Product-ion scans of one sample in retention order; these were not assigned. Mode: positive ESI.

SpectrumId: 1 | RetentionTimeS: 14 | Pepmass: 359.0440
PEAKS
132.003: 21%
146.019: 14%
199.991: 35%
204.025: 27%
226.007: 10%
255.033: 26%
257.049: 17%
269.049: 100%
301.039: 40%
359.044: 61%

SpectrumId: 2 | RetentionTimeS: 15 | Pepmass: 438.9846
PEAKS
80.948: 18%
82.944: 6%
135.003: 8%
164.930: 14%
191.040: 5%
203.053: 6%
255.033: 7%
381.023: 31%
403.007: 100%
404.011: 11%

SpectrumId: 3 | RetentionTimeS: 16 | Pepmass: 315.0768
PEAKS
132.064: 2%
138.051: 1%
154.010: 3%
160.059: 1%
182.041: 24%
183.045: 1%
211.067: 1%
239.062: 4%
257.072: 17%
315.077: 100%

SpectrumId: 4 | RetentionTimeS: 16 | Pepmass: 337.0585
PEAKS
132.002: 55%
146.017: 33%
175.043: 26%
178.007: 23%
203.075: 33%
204.023: 73%
233.049: 21%
261.043: 14%
279.054: 73%
337.058: 100%

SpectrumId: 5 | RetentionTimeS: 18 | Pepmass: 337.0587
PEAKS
132.002: 59%
146.018: 40%
175.043: 22%
178.007: 21%
203.075: 25%
204.023: 74%
233.048: 19%
261.042: 17%
279.054: 68%
337.060: 100%

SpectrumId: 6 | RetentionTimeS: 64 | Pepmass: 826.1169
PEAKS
146.060: 5%
188.071: 41%
189.075: 3%
205.098: 11%
206.100: 5%
249.062: 8%
622.028: 100%
623.029: 17%
747.008: 2%

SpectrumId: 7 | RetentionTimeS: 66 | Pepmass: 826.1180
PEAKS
146.061: 4%
188.071: 45%
189.073: 5%
190.078: 2%
205.098: 14%
249.062: 8%
622.028: 100%
623.034: 18%
624.035: 3%
644.010: 2%

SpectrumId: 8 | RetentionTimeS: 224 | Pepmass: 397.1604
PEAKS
140.067: 1%
250.183: 1%
361.185: 6%
397.160: 100%

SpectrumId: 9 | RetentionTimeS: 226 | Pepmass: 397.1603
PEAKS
234.150: 4%
361.182: 11%
397.160: 100%

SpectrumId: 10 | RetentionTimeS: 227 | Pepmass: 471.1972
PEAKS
156.078: 1%
259.114: 1%
271.157: 1%
279.831: 1%
285.131: 1%
353.097: 1%
435.221: 13%
436.227: 3%
437.236: 1%
471.197: 100%

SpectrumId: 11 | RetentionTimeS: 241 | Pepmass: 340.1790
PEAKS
158.929: 100%

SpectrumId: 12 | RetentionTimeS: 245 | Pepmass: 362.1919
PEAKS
362.196: 100%

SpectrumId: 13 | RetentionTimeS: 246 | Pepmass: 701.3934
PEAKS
644.016: 17%
701.392: 100%

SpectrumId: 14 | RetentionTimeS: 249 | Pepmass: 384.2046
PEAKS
89.061: 7%
384.205: 100%

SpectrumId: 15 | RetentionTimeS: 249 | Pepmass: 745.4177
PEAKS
644.005: 2%
745.418: 100%

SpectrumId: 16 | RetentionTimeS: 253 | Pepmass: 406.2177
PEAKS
177.132: 10%
246.185: 30%
403.209: 13%
406.217: 100%

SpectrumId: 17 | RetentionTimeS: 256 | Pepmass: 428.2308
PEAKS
139.008: 3%
161.067: 4%
196.084: 3%
425.222: 6%
425.730: 4%
428.230: 100%

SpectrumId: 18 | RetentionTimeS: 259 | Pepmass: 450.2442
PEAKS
133.086: 3%
204.897: 2%
304.192: 3%
306.207: 2%
417.207: 2%
447.223: 2%
447.737: 7%
448.236: 2%
450.243: 100%

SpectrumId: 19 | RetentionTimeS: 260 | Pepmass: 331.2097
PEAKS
210.092: 6%
211.087: 3%
227.117: 7%
238.091: 4%
240.090: 7%
255.113: 46%
256.115: 7%
301.123: 4%
329.191: 8%
331.210: 100%

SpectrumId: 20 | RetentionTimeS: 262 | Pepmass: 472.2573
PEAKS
133.084: 4%
137.091: 2%
233.068: 3%
290.211: 5%
323.155: 2%
469.209: 2%
469.251: 3%
469.754: 3%
470.254: 2%
472.257: 100%

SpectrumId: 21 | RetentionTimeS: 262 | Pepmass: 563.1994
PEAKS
253.139: 2%
290.123: 2%
389.229: 2%
491.254: 2%
527.221: 11%
528.227: 2%
529.219: 3%
563.199: 100%

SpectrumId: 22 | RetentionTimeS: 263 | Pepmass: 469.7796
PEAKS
194.931: 100%
286.893: 92%

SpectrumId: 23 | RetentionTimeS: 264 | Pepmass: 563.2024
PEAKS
205.027: 4%
217.030: 4%
345.194: 3%
389.234: 25%
494.277: 7%
527.223: 11%
529.217: 4%
561.288: 4%
563.202: 100%

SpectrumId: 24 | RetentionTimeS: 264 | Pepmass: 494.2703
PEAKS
90.977: 2%
133.085: 2%
177.114: 2%
320.129: 2%
321.133: 2%
491.159: 10%
491.262: 3%
492.166: 4%
492.291: 4%
494.270: 100%

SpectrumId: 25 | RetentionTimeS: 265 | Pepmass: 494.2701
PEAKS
142.937: 4%
332.222: 11%
455.186: 8%
491.162: 100%
492.164: 40%
492.293: 7%
494.270: 84%

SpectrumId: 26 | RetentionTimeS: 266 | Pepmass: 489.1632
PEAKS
133.087: 2%
199.094: 1%
367.048: 1%
368.042: 1%
417.209: 2%
453.187: 14%
454.185: 3%
455.187: 5%
489.162: 100%

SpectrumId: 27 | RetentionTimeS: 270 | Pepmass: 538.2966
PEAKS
133.087: 2%
135.080: 2%
136.083: 2%
173.097: 2%
209.120: 2%
322.920: 2%
535.285: 3%
536.286: 2%
538.296: 100%

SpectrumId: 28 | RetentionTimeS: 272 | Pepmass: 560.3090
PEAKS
89.061: 2%
133.084: 2%
166.086: 1%
177.115: 1%
199.023: 2%
387.213: 4%
557.304: 2%
560.309: 100%

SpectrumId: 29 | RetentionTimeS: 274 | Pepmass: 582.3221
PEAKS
135.000: 1%
144.075: 2%
521.236: 1%
551.308: 1%
579.309: 2%
579.817: 2%
580.232: 1%
582.322: 100%

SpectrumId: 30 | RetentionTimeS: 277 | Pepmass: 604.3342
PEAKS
133.083: 4%
255.117: 4%
299.136: 6%
601.315: 3%
602.251: 3%
602.330: 4%
604.336: 100%

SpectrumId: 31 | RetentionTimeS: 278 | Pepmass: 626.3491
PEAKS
125.992: 3%
479.000: 3%
540.008: 3%
541.007: 8%
542.012: 7%
622.029: 5%
623.031: 100%
623.336: 3%
624.032: 36%
626.347: 62%

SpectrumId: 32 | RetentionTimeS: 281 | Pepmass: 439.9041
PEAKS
246.220: 5%
273.203: 5%
274.218: 95%
275.223: 17%
291.206: 5%
292.227: 21%
438.237: 8%
438.286: 100%

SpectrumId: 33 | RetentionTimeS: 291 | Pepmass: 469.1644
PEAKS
433.188: 7%
467.226: 4%
469.162: 100%

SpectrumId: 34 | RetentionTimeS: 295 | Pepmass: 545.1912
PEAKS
133.085: 4%
325.177: 4%
369.167: 5%
369.198: 4%
387.182: 4%
473.232: 5%
509.209: 10%
510.213: 8%
511.212: 5%
545.191: 100%

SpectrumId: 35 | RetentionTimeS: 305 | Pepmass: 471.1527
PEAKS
290.210: 10%
413.187: 8%
435.177: 12%
437.176: 8%
469.206: 9%
471.152: 100%

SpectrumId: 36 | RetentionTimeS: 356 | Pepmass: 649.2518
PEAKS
283.111: 6%
299.139: 100%
300.143: 21%
301.117: 5%
326.125: 10%
327.138: 13%
428.154: 7%
429.166: 7%
649.252: 11%

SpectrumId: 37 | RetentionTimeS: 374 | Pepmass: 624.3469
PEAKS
255.211: 30%
256.215: 5%
273.223: 7%
449.253: 5%
455.988: 2%
475.997: 3%
477.990: 5%
540.006: 12%
558.016: 5%
622.028: 100%

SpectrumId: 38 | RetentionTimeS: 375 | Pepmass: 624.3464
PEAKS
255.211: 29%
256.216: 6%
273.222: 6%
393.970: 3%
449.253: 4%
475.993: 3%
477.989: 5%
540.009: 11%
558.016: 3%
622.028: 100%

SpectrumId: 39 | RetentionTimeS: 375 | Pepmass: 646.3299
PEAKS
179.067: 2%
451.284: 17%
452.285: 2%
469.294: 100%
470.294: 27%
471.298: 3%
511.309: 5%
644.008: 2%
644.424: 2%
646.326: 14%

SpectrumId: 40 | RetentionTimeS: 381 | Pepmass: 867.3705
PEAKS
437.194: 7%
438.193: 3%
451.270: 1%
453.167: 100%
454.172: 28%
455.167: 10%
456.165: 1%

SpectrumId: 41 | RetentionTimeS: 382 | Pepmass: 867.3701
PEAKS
437.193: 23%
438.199: 6%
453.169: 100%
454.173: 35%
455.164: 10%

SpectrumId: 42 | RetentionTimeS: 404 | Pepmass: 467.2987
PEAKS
84.081: 4%
93.071: 4%
262.925: 4%
464.271: 6%
465.282: 15%
467.297: 100%

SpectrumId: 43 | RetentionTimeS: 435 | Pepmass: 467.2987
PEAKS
175.152: 6%
331.272: 6%
385.295: 7%
429.336: 6%
465.299: 7%
467.296: 100%

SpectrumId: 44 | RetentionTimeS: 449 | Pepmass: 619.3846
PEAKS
331.957: 14%
393.969: 28%
415.976: 12%
455.987: 17%
475.995: 21%
477.988: 39%
540.006: 100%
541.011: 14%
558.018: 27%
617.368: 12%

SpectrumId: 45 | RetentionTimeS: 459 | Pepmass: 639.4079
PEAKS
339.211: 6%
375.242: 6%
639.406: 100%

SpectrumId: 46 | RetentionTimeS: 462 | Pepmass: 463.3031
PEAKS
80.947: 4%
165.091: 31%
199.094: 4%
297.178: 4%
343.227: 6%
344.223: 5%
345.238: 18%
407.202: 4%
461.327: 8%
463.304: 100%

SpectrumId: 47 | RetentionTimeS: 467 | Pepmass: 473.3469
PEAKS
81.070: 4%
140.038: 27%
344.232: 4%
345.238: 3%
424.284: 5%
425.286: 4%
470.292: 8%
471.297: 3%
473.346: 100%

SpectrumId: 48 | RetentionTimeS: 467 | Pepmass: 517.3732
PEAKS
343.220: 8%
345.234: 5%
446.229: 9%
447.241: 7%
517.371: 100%

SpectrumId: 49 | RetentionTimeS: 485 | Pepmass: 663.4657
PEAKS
343.221: 5%
344.224: 4%
345.235: 4%
663.462: 100%

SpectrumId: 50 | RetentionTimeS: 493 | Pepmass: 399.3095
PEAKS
80.947: 4%
311.296: 19%
343.221: 7%
399.309: 100%

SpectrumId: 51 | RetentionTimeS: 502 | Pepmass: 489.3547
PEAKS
153.126: 14%
263.046: 53%
264.050: 8%
319.109: 73%
320.114: 19%
375.172: 100%
376.173: 29%
431.240: 13%
487.334: 15%
489.354: 94%

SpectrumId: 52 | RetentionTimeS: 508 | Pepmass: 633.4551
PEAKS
283.261: 7%
520.265: 5%
631.462: 6%
633.451: 100%

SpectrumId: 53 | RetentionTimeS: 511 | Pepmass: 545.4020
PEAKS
545.404: 100%

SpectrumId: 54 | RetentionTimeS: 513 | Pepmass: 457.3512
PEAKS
81.069: 3%
147.003: 4%
343.221: 10%
344.228: 5%
418.377: 3%
457.350: 100%

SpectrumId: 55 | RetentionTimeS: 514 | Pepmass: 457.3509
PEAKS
343.221: 13%
345.234: 4%
457.351: 100%

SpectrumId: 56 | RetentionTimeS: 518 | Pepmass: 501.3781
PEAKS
123.043: 4%
138.905: 3%
162.100: 4%
501.377: 100%

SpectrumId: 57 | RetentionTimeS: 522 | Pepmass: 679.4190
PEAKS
80.948: 4%
677.404: 7%
679.417: 100%

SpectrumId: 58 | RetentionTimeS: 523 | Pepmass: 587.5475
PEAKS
587.550: 100%

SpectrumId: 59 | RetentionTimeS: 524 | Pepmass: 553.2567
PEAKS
123.040: 2%
139.077: 2%
298.348: 3%
361.231: 2%
419.190: 3%
471.359: 2%
550.559: 2%
550.630: 100%
551.631: 56%
553.254: 50%

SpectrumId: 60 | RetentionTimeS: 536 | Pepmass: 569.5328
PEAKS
117.073: 3%
131.088: 4%
282.278: 3%
310.309: 3%
317.251: 10%
331.303: 3%
551.524: 13%
552.523: 7%
567.390: 5%
569.532: 100%

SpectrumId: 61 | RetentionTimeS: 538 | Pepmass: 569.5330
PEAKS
117.037: 5%
117.071: 6%
283.279: 5%
311.308: 5%
317.252: 10%
535.333: 11%
551.525: 12%
552.517: 7%
566.624: 6%
569.533: 100%

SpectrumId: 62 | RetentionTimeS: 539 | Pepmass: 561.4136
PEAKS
282.279: 29%
299.307: 7%
302.213: 5%
309.322: 7%
310.310: 35%
327.338: 11%
339.255: 8%
559.134: 100%
559.412: 28%
561.411: 66%

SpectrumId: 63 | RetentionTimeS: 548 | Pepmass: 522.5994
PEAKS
519.400: 5%
522.598: 100%

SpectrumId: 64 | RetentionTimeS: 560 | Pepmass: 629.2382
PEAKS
244.843: 7%
331.104: 100%
332.106: 25%
343.105: 32%
344.105: 7%
626.912: 8%
629.231: 6%

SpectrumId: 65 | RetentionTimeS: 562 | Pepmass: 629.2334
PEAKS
137.057: 4%
331.102: 100%
332.108: 10%
343.103: 36%
344.107: 4%
626.399: 6%
626.918: 4%

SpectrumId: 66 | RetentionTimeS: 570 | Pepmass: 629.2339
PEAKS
299.116: 2%
313.095: 1%
331.103: 100%
332.107: 19%
333.108: 1%
343.104: 36%
344.109: 5%
345.107: 1%
627.416: 1%
629.232: 4%

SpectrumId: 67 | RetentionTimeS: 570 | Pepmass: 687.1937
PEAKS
331.104: 49%
332.102: 13%
343.102: 24%
353.087: 30%
354.088: 12%
591.139: 19%
643.182: 16%
651.219: 100%
652.211: 26%
685.430: 14%

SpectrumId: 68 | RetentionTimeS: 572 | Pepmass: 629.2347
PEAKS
123.043: 4%
197.076: 4%
251.128: 4%
331.104: 100%
332.108: 25%
343.105: 38%
344.106: 8%
627.289: 4%
627.342: 4%
629.233: 5%

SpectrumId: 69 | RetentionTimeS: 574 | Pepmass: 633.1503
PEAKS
285.010: 2%
287.004: 2%
299.062: 4%
301.060: 2%
331.104: 2%
343.017: 2%
355.073: 2%
356.072: 4%
357.070: 5%
633.150: 100%

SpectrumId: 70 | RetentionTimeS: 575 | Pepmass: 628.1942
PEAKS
223.064: 52%
266.999: 19%
285.011: 42%
299.061: 50%
331.105: 100%
343.105: 43%
355.072: 75%
356.071: 40%
359.030: 23%
371.102: 19%

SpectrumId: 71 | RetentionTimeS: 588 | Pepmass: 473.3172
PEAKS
184.890: 12%
249.068: 22%
250.070: 6%
305.132: 56%
306.136: 10%
361.193: 100%
362.196: 29%
417.257: 22%
418.258: 10%
471.354: 4%

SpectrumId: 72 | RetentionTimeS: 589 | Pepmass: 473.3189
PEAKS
184.887: 10%
249.070: 24%
305.132: 59%
306.136: 10%
361.194: 100%
362.198: 31%
363.193: 5%
417.259: 13%
418.259: 5%
471.324: 5%

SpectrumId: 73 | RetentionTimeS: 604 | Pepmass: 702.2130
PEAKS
223.064: 48%
225.043: 22%
281.052: 21%
285.011: 22%
299.063: 25%
355.071: 100%
356.071: 22%
359.030: 46%
371.100: 27%
429.087: 27%

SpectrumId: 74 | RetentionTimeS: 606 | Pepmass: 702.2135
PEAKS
223.064: 41%
281.050: 19%
285.010: 31%
299.063: 49%
301.061: 19%
355.071: 100%
356.069: 47%
359.029: 46%
371.101: 21%
429.087: 27%

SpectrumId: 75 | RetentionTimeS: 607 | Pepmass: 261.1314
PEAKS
164.108: 6%
259.108: 5%
261.131: 100%

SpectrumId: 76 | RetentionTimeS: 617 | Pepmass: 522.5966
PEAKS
80.948: 2%
522.598: 100%

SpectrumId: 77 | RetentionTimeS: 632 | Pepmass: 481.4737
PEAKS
184.890: 7%
225.233: 14%
226.217: 91%
227.222: 24%
243.246: 11%
281.294: 14%
282.281: 100%
283.284: 22%
299.306: 8%
310.315: 8%

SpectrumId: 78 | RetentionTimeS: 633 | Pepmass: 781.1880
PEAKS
223.065: 2%
299.063: 3%
300.063: 2%
355.068: 5%
356.072: 3%
357.069: 5%
359.033: 3%
372.101: 3%
373.093: 2%
781.187: 100%

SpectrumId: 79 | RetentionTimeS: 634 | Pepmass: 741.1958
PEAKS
149.046: 38%
225.045: 38%
239.094: 42%
281.053: 46%
299.062: 100%
300.062: 33%
341.019: 33%
355.071: 38%
359.030: 71%
429.089: 28%

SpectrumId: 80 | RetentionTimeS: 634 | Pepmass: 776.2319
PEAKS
223.064: 27%
281.051: 19%
285.010: 20%
299.062: 38%
341.018: 17%
355.070: 100%
356.072: 31%
359.030: 30%
371.102: 34%
429.090: 22%

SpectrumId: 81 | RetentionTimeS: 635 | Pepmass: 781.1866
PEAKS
281.052: 4%
285.008: 3%
300.061: 4%
341.019: 4%
355.072: 7%
356.073: 4%
357.070: 4%
430.089: 3%
431.092: 3%
781.186: 100%

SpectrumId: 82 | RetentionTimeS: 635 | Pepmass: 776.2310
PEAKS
223.065: 29%
281.051: 16%
285.009: 17%
299.062: 32%
341.019: 14%
355.071: 100%
356.073: 29%
359.029: 27%
371.101: 30%
429.094: 21%

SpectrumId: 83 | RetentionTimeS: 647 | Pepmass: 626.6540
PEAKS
123.042: 6%
190.902: 13%
197.077: 8%
541.009: 18%
542.001: 7%
559.016: 6%
622.043: 7%
623.032: 100%
624.031: 89%
625.033: 12%

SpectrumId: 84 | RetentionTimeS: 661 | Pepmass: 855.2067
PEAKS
299.063: 11%
355.070: 26%
356.070: 20%
357.068: 13%
359.031: 10%
360.027: 7%
371.101: 9%
373.102: 8%
429.087: 6%
855.205: 100%

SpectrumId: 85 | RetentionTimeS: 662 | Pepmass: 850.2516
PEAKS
223.064: 19%
281.052: 14%
285.012: 12%
299.064: 31%
355.071: 100%
356.071: 39%
357.068: 22%
359.028: 34%
371.102: 35%
429.087: 27%

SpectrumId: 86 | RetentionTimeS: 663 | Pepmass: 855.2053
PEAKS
223.063: 9%
299.064: 7%
341.023: 6%
355.071: 24%
356.071: 16%
357.070: 12%
359.027: 7%
371.102: 6%
430.086: 7%
855.204: 100%

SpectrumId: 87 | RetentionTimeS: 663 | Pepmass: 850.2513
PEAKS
223.064: 24%
281.054: 18%
285.012: 14%
299.062: 27%
341.017: 17%
355.071: 100%
356.073: 37%
359.030: 33%
371.102: 34%
429.088: 26%

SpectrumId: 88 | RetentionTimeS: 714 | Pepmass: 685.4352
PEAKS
685.435: 100%

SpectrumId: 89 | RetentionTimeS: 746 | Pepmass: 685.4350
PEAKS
90.976: 5%
123.040: 6%
158.965: 6%
161.019: 4%
216.923: 4%
226.953: 8%
237.113: 4%
283.115: 5%
683.425: 8%
685.434: 100%

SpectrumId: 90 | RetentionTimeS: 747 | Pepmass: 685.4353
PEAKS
90.977: 7%
123.042: 6%
158.964: 8%
175.032: 5%
211.100: 3%
216.924: 4%
226.956: 5%
323.152: 4%
335.218: 4%
685.435: 100%

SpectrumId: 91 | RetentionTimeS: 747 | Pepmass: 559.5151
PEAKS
123.042: 6%
158.964: 6%
181.082: 4%
195.098: 4%
197.077: 4%
216.923: 3%
237.113: 4%
253.106: 3%
557.447: 3%
559.517: 100%

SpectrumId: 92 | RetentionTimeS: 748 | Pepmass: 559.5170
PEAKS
90.977: 4%
123.041: 8%
158.963: 7%
181.085: 10%
226.953: 6%
235.132: 4%
293.137: 4%
557.289: 5%
557.422: 6%
559.516: 100%

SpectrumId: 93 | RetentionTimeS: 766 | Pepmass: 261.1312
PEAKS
90.977: 3%
161.098: 4%
245.163: 5%
259.113: 6%
261.130: 100%

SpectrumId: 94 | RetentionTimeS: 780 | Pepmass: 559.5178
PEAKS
90.978: 9%
123.042: 12%
132.988: 10%
158.964: 15%
216.924: 11%
223.096: 11%
226.951: 12%
251.125: 9%
557.431: 12%
559.516: 100%

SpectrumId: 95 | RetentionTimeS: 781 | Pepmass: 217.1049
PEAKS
80.948: 10%
188.114: 2%
217.104: 100%

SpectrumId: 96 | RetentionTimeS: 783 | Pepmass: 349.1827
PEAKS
90.978: 4%
184.893: 3%
235.094: 4%
347.170: 13%
349.182: 100%

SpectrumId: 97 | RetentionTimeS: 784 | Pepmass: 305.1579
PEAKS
80.947: 11%
167.995: 6%
303.142: 22%
305.157: 100%

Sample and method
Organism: Homo sapiens
Instrument: maXis
Preparation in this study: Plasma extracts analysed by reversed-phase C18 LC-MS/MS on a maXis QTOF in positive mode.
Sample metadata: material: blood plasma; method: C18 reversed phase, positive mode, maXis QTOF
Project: ONR - Human-Plasma - QTOF
